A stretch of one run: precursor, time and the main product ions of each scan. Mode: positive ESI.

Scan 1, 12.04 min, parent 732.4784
Ion m/z  RA
732.477  999
673.407  290
121.051  139
549.412  129
435.344  121
355.266  102
184.076  101
599.508  80
700.374  72
495.406  66
105.042  64
686.200  59
533.377  59
605.313  56

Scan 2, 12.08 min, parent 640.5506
Ion m/z  RA
46.065  999
279.231  173
577.481  69
297.240  49
263.239  44
559.471  42

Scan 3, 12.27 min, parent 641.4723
Ion m/z  RA
641.472  999
361.232  286
46.065  261
281.247  81
362.237  32
199.168  31
560.477  26
578.481  25
263.237  25
197.153  24
141.089  24
187.133  22
325.214  21
199.132  21

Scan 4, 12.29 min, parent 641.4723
Ion m/z  RA
641.470  999
361.232  213
46.065  181
281.249  56
362.235  52
137.094  47
574.393  46
525.104  42
326.301  40
45.045  38
187.131  37
127.114  35
329.213  33
173.137  32

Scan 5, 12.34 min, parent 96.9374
Ion m/z  RA
55.054  999
55.946  129
54.937  127

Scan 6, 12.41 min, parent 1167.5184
Ion m/z  RA
583.254  999
1121.248  668
871.094  588
1144.560  466
1099.349  286
824.554  243
1167.526  220
883.374  147
785.385  128
904.695  120
706.947  106
1121.327  100
639.491  97
1135.096  90

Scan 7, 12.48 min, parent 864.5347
Ion m/z  RA
796.544  999
797.550  186
864.537  173
737.472  77

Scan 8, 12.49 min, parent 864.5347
Ion m/z  RA
796.544  999
797.549  215
737.473  89
613.478  61

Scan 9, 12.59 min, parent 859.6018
Ion m/z  RA
441.296  999
442.298  158
599.503  154
184.073  63

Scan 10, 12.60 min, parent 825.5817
Ion m/z  RA
807.570  999
184.072  667
825.577  245
808.573  165
185.077  64

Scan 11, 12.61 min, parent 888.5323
Ion m/z  RA
820.545  999
821.547  280
888.538  186
761.467  107

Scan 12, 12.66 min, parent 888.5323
Ion m/z  RA
820.545  999
821.549  172
888.537  157
761.469  72

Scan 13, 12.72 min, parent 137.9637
Ion m/z  RA
106.004  999
92.966  390
96.896  380
110.096  351
105.069  310
49.945  277
78.041  240
81.938  184
95.046  105
106.034  81

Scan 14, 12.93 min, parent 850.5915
Ion m/z  RA
850.586  999
832.583  805
184.073  581
833.585  280
697.524  151
791.510  123
185.075  48
104.106  38

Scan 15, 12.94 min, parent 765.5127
Ion m/z  RA
697.525  999
698.527  171
638.450  118

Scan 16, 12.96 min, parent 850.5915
Ion m/z  RA
850.586  999
832.584  681
184.073  501
833.590  172
791.511  168
697.523  138
698.516  43
667.519  43

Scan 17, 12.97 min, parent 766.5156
Ion m/z  RA
698.528  999
639.454  109
699.533  104
697.527  81

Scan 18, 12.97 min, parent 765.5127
Ion m/z  RA
697.525  999
698.526  182
638.450  106

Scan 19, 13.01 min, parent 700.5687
Ion m/z  RA
184.073  999
682.562  101
520.508  88
264.268  58
641.415  51

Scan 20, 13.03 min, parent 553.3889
Ion m/z  RA
553.388  999
257.209  799
518.416  726
133.085  627
339.287  613
357.254  611
336.065  564
280.893  524
330.044  510
519.436  472
184.052  453
125.133  413
151.144  413
175.146  411

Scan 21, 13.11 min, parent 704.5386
Ion m/z  RA
184.073  999
185.076  73
186.077  44

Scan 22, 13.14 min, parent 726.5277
Ion m/z  RA
184.073  999
667.433  326
146.981  129
86.096  126
543.436  112
668.435  99
546.522  43

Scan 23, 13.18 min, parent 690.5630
Ion m/z  RA
184.074  999
690.561  205
185.076  168

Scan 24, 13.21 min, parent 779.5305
Ion m/z  RA
711.540  999
184.073  557
712.542  182
779.533  114
652.467  101

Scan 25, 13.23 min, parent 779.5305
Ion m/z  RA
184.073  999
711.540  543
779.534  95
712.545  93
652.469  84

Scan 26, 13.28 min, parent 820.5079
Ion m/z  RA
752.519  999
820.508  206
753.521  193
693.444  59

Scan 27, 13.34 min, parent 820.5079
Ion m/z  RA
752.517  999
753.521  173
778.532  120
184.074  90
693.446  61
675.480  52
761.455  43
725.550  40

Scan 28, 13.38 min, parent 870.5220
Ion m/z  RA
802.534  999
803.538  226
870.521  196
743.463  65
619.467  42

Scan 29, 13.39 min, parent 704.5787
Ion m/z  RA
184.074  999
704.578  248
185.076  160

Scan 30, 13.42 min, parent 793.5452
Ion m/z  RA
725.556  999
726.558  195
666.482  119
793.553  114
184.073  62

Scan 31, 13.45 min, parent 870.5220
Ion m/z  RA
802.535  999
803.538  496
824.469  284
829.554  225
350.976  207
619.471  193
587.241  187
828.533  174
586.236  150
782.563  147
825.482  121
778.521  109
831.981  97
726.563  95

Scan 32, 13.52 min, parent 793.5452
Ion m/z  RA
725.555  999
184.073  520
782.568  365
783.571  203
726.556  137
793.541  115
666.481  99
778.536  83
780.540  62
542.487  57
745.476  57
779.545  44
503.330  43

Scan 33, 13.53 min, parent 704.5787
Ion m/z  RA
184.073  999
704.578  225
185.076  174

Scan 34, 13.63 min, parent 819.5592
Ion m/z  RA
751.572  999
752.574  160
819.569  111
692.495  106
807.567  41

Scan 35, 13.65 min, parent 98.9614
Ion m/z  RA
80.974  999
57.934  219

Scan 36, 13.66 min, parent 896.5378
Ion m/z  RA
828.551  999
896.537  280
829.555  238
769.475  88

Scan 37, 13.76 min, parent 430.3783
Ion m/z  RA
430.376  999
151.075  898
137.094  749
165.091  595
219.137  519
311.304  483
166.097  479
163.106  462
158.960  391
223.090  261
188.026  189
207.093  149
137.117  133
151.116  38

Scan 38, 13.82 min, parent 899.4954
Ion m/z  RA
325.001  999
899.492  543
326.000  114
502.331  86
279.999  66
59.073  55
278.991  51
591.262  48

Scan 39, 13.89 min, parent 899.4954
Ion m/z  RA
325.001  999
831.567  975
899.497  422
830.576  65
772.497  64
832.571  55
326.004  53
503.329  47
502.330  44
591.254  42

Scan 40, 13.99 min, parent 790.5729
Ion m/z  RA
790.565  999
184.074  298
731.489  137
86.096  62
732.490  40
147.982  35
601.514  29
730.485  29
56.058  28
502.336  25
450.822  23
735.478  21
478.328  20
464.345  19

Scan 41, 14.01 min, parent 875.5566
Ion m/z  RA
807.569  999
875.555  405
808.573  106
806.572  44
146.981  42

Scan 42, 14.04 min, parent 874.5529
Ion m/z  RA
806.563  999
874.554  241
807.570  167
747.491  50

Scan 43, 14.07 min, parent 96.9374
Ion m/z  RA
55.945  999

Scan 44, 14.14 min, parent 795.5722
Ion m/z  RA
184.072  999
795.571  941
736.497  119
185.077  90
146.980  83
784.580  83

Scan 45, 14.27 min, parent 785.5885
Ion m/z  RA
785.580  999
184.072  506
185.076  91
782.566  47
86.096  43
726.499  38
602.510  30
186.074  23

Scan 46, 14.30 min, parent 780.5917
Ion m/z  RA
780.597  999
184.073  313
721.531  160
597.533  35
720.529  34
478.331  34
721.483  29
597.497  29
723.488  27
505.344  26
86.097  26
651.942  25
60.080  24
504.348  23

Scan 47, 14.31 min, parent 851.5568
Ion m/z  RA
783.569  999
851.556  254
146.981  142
784.570  110

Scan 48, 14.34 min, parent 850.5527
Ion m/z  RA
782.567  999
850.554  272
783.572  137
723.492  50

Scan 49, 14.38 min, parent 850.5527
Ion m/z  RA
782.565  999
850.552  302
783.569  178
723.490  57

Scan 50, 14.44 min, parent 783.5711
Ion m/z  RA
184.073  999
783.571  273

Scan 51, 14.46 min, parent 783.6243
Ion m/z  RA
184.073  999
783.631  329

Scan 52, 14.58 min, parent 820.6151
Ion m/z  RA
184.073  999
820.616  819
808.582  315
809.590  190
86.095  125
749.495  78
750.505  72
773.505  60

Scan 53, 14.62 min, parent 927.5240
Ion m/z  RA
325.000  999
927.526  465
502.325  97
859.607  80
326.004  55

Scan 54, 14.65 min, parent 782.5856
Ion m/z  RA
184.073  999
782.581  864
723.488  72
599.503  56
146.982  55

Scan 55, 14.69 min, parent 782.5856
Ion m/z  RA
184.073  999
723.489  124
599.497  72

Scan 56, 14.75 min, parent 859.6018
Ion m/z  RA
859.602  999
800.531  122
146.983  45
676.533  34
86.097  31
809.581  27
283.020  23
629.553  19
83.086  18
71.072  16
184.072  16
791.550  14
367.132  13
792.590  11

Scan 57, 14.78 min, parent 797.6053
Ion m/z  RA
797.602  999
184.073  785
738.507  123
146.983  91
86.096  83
185.077  80
614.522  60
786.598  57
656.562  35

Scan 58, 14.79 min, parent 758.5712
Ion m/z  RA
184.073  999
758.573  625

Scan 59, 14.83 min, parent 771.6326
Ion m/z  RA
184.073  999
185.076  46

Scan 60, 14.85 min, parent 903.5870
Ion m/z  RA
835.599  999
903.587  350
836.600  149

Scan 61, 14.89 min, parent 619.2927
Ion m/z  RA
619.294  999
307.027  968
353.032  330
573.282  215
517.259  211
563.264  195
278.998  149
277.012  105
322.014  94
293.956  65
308.027  61
564.261  56
546.268  54
519.272  54

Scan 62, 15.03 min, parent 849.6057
Ion m/z  RA
781.618  999
782.620  192
849.604  109
722.547  78

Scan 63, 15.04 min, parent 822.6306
Ion m/z  RA
822.628  999
184.073  899
763.521  53

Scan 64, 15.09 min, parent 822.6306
Ion m/z  RA
184.073  999
763.519  214
639.530  100
86.096  59
146.982  55
185.076  43

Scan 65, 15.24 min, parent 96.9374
Ion m/z  RA
55.945  999
69.044  512
77.944  58
82.046  51

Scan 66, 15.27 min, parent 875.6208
Ion m/z  RA
807.633  999
808.636  193
875.617  117
748.559  56

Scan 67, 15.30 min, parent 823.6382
Ion m/z  RA
823.636  999
184.073  772
185.077  140
811.601  126
812.607  81
810.598  79

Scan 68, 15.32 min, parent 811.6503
Ion m/z  RA
184.073  999

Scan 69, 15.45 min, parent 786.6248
Ion m/z  RA
184.072  999
185.073  59

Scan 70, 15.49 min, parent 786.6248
Ion m/z  RA
184.073  999
185.076  50

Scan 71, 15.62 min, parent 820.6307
Ion m/z  RA
820.624  999
762.576  192
761.540  186
86.096  114
638.583  38
637.554  33
184.072  24
362.921  13
83.084  12
648.877  12
736.555  11
57.071  11
658.946  10
796.608  9

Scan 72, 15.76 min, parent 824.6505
Ion m/z  RA
184.073  999
824.645  919

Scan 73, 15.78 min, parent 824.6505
Ion m/z  RA
824.639  999
184.073  960
765.539  63
185.074  59
641.541  57
86.096  52
46.065  43
526.215  39

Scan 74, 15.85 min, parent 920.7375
Ion m/z  RA
920.737  999
787.835  19
665.212  16
821.657  13
885.713  12
853.012  11
638.481  10
891.639  10
836.590  10
825.637  9
852.669  9
311.298  9
888.620  8
852.573  7

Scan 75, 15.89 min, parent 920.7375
Ion m/z  RA
920.737  999
766.719  14
57.070  13
684.384  13
549.485  12
320.226  10
430.918  10
618.211  10
637.474  9
649.715  9
785.970  9
861.566  8
822.652  8
831.166  7

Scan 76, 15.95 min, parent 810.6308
Ion m/z  RA
184.074  999
751.582  328
86.096  107
751.525  67
626.581  59
750.576  56
146.983  50
743.447  48
219.176  42

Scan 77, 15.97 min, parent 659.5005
Ion m/z  RA
659.502  999
429.521  91
161.114  90
131.033  83
456.042  52
64.016  49
319.897  43
455.866  40
89.056  35
318.294  33
209.126  31
574.160  19
425.863  18
482.946  14

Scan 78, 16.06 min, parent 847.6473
Ion m/z  RA
847.649  999
184.073  298
780.546  200
788.569  115
664.585  84
824.126  81
824.605  63
825.586  57
824.056  43
787.555  36
783.961  33
824.573  31
226.950  30
779.543  26

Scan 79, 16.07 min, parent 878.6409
Ion m/z  RA
810.652  999
811.657  162
878.637  137
809.649  91
751.578  70

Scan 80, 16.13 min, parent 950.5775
Ion m/z  RA
904.571  999
950.581  379
905.575  275
616.731  46

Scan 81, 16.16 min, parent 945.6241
Ion m/z  RA
809.646  999
810.648  303
878.640  102
750.565  90
889.745  77
835.652  73
877.104  68
877.627  54
852.108  47
626.580  43
945.618  43

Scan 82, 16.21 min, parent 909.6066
Ion m/z  RA
909.604  999
835.664  101
863.613  48
283.017  37
559.254  32
671.378  32
565.294  29
836.664  27
861.039  23
558.250  20
548.317  20
104.104  19
837.658  17
773.859  16

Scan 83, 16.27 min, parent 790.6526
Ion m/z  RA
184.073  999
185.075  164
186.078  92

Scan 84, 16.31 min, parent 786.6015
Ion m/z  RA
184.073  999
786.602  150

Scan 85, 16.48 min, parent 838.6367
Ion m/z  RA
838.648  999
184.074  168
779.552  142
779.593  89
146.983  69
655.565  64
835.662  57
836.666  45
226.949  44
633.587  41
654.606  41
356.907  36
820.651  33
780.551  33

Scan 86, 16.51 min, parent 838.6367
Ion m/z  RA
184.072  999
779.600  651
779.556  618
86.097  368
821.673  272
778.605  231
836.674  213
835.675  211
655.566  209
523.842  175
780.540  175
820.665  147
668.783  143
819.057  140

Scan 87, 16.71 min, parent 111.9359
Ion m/z  RA
70.958  999
70.029  883
81.937  873
56.057  374
81.957  45

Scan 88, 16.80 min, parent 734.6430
Ion m/z  RA
46.066  999
369.349  776
367.220  94
370.358  81
165.162  49
175.146  47
367.328  47
734.648  43

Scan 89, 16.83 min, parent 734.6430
Ion m/z  RA
46.066  999
369.350  689
175.149  60
90.975  54
184.075  47
149.131  46

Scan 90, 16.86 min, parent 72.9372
Ion m/z  RA
72.937  999
55.935  839
44.050  597
45.035  530
57.057  350
41.038  232
56.221  118
56.244  90

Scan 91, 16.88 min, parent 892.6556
Ion m/z  RA
824.667  999
825.669  137
823.659  83

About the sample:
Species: Homo sapiens
Acquired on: 6545 Q-TOF LC/MS
Sample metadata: dose: 5 uL injection; method: reversed-phase LC
Dataset: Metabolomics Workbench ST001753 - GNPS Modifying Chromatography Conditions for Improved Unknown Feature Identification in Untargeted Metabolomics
